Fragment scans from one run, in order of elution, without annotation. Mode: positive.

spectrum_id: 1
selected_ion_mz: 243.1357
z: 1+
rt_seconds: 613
mass: [243.1369, 226.0814, 95.0858, 184.8885, 109.1017, 165.1637, 123.1175, 121.1018, 166.9111, 81.0701]
int: [100, 12, 12, 10, 7, 5, 5, 5, 4, 4]

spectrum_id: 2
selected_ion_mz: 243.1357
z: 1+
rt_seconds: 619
mass: [243.1368, 226.0823, 184.8894, 178.2206, 95.0853, 113.0238, 81.0702]
int: [100, 13, 12, 5, 5, 5, 4]

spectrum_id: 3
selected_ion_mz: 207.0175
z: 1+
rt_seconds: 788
mass: [115.9642, 133.9747, 184.0017, 156.9908, 116.9720, 165.9912]
int: [100, 45, 16, 10, 8, 8]

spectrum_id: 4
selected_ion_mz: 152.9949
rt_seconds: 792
mass: [89.0021, 98.0073, 111.9684, 112.0180, 100.0143, 117.9595, 129.9790, 135.9702, 88.0044, 101.0111, 140.9756, 88.9525, 97.0096, 98.0174, 115.9641, 79.9967, 130.0166, 111.0202, 109.0198, 118.9676, 88.0234, 152.9951]
int: [100, 63, 51, 44, 31, 30, 28, 17, 15, 13, 13, 12, 11, 10, 8, 7, 6, 6, 5, 5, 5, 4]

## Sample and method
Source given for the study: environmental samples
Mass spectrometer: Q Exactive
Sample: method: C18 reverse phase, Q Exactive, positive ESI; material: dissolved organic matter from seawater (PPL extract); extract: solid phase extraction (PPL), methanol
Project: Lab ETNP 2017 and 2018
